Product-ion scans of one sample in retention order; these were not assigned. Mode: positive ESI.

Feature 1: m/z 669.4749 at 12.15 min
129.985,5 164.005,6 283.251,10 390.866,8 435.170,8 471.103,13 485.110,8 490.821,11 509.464,9 520.791,6 642.451,11 666.427,6 666.594,6 667.481,40 669.474,100

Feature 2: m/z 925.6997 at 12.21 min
630.471,6 675.745,9 857.581,9 858.587,6 860.571,7 909.836,8 921.743,11 922.005,100 922.622,6 923.014,32 923.271,5 923.679,9 923.723,17 924.014,16 925.694,11

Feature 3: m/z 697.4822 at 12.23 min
99.052,8 109.103,7 183.057,8 195.001,8 257.208,6 285.241,13 286.241,8 309.302,10 313.279,9 326.316,9 327.312,6 441.238,5 442.262,7 469.284,20 497.309,16 535.435,5 552.540,10 553.537,15 554.518,7 564.519,5 591.489,6 693.420,7 694.439,7 694.502,12 694.561,13 695.451,5 695.535,8 697.486,100

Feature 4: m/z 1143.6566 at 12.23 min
565.290,5 584.354,6 1143.658,100

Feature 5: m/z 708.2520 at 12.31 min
164.006,15 305.858,8 569.459,9 570.454,11 641.510,7 643.546,5 666.682,7 667.236,100 668.240,36 669.170,6 669.241,35 670.243,17 670.456,7 671.246,8 704.550,9 705.492,6 705.563,11 706.122,9 706.429,9 706.487,8 708.262,12

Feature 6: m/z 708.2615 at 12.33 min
117.009,3 120.967,8 164.006,7 184.076,6 317.032,3 377.069,3 425.257,5 480.084,3 511.332,3 541.355,3 547.471,7 551.389,3 569.448,3 572.499,4 611.172,6 639.228,4 641.499,3 651.214,8 652.213,4 653.196,11 666.209,3 667.237,100 668.240,45 668.747,3 669.236,60 670.162,4 670.240,34 671.244,5 705.166,3 705.502,8 706.151,3 706.175,3 706.447,3 706.482,3 706.575,4 708.263,5

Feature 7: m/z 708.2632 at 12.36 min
120.964,5 164.010,4 165.018,3 184.075,5 322.012,2 329.243,3 359.057,2 380.838,2 380.884,2 425.265,3 455.252,3 469.279,2 481.071,2 483.288,3 511.323,3 519.381,2 541.351,2 547.468,3 548.466,3 551.339,4 569.464,5 597.135,3 642.494,3 651.207,10 653.214,6 654.208,2 667.237,100 668.241,33 669.231,46 669.443,3 670.240,13 671.245,3 704.371,2 705.503,3 706.298,2 706.464,3

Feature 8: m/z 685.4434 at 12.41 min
95.083,5 109.108,6 120.006,9 120.966,12 164.007,9 185.137,5 286.214,6 287.197,10 288.200,6 293.172,5 298.210,5 311.260,5 339.299,4 413.233,22 414.242,7 419.254,5 429.280,5 443.251,14 444.846,5 489.344,5 521.456,5 540.429,11 547.474,25 548.473,7 616.498,4 616.823,4 617.507,25 618.518,13 619.515,16 620.533,5 655.458,27 656.460,15 657.472,8 683.411,4 683.516,6 685.437,100

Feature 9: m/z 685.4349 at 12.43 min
120.966,2 123.115,2 164.010,2 184.078,3 237.232,2 243.187,2 267.004,2 273.174,2 285.243,2 286.212,2 287.192,3 311.264,2 316.246,2 359.031,2 381.249,2 382.240,2 413.238,7 414.242,3 443.248,2 540.441,2 541.426,2 547.473,5 548.486,5 580.400,2 615.499,3 617.505,10 618.510,6 619.525,4 620.434,2 620.528,2 655.464,13 656.462,6 681.494,3 682.489,3 682.576,2 685.432,100

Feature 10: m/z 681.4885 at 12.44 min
119.084,27 439.187,25 443.244,39 495.262,28 521.464,30 615.488,39 615.542,30 616.508,34 617.510,100 618.510,36 655.463,32 655.540,27 656.466,37 663.459,37 678.464,21 679.528,25 681.492,97

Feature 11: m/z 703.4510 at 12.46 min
111.124,7 158.968,7 167.976,9 184.074,29 185.088,5 226.953,15 264.263,5 284.293,10 285.297,7 318.234,10 339.283,6 390.896,8 409.164,7 430.928,5 439.215,16 495.264,39 522.521,7 551.333,25 561.432,9 561.498,10 564.507,5 607.388,15 663.430,14 686.446,9 699.518,8 701.379,7 701.427,12 701.518,9 703.454,100

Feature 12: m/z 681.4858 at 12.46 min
120.967,28 164.008,23 282.276,23 287.198,35 495.243,22 516.791,29 543.422,21 617.502,100 657.450,32 663.430,32 678.983,20 679.454,36 679.505,38 679.618,24

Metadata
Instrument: maXis
Study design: Subgingival and supragingival biofilms from adults with chronic periodontitis were sampled before and after a sodium hypochlorite or water rinse. Metabolite profiles were measured by LC-MS/MS and related to pocket depth and treatment over three visits.
Preparation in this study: Tooth scrapings extracted with 2:1:1 methanol-acetonitrile-water, sonicated, dried, redissolved in 80% methanol; UPLC Kinetex C18, maXis Q-TOF, positive ESI, m/z 50-2000, data-dependent MS/MS.
Sample: clinical group: chronic periodontitis; time: day 14 (visit 2); method: C18 reversed-phase UPLC, maXis Q-TOF, positive ESI
Data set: Periodontitis
Repository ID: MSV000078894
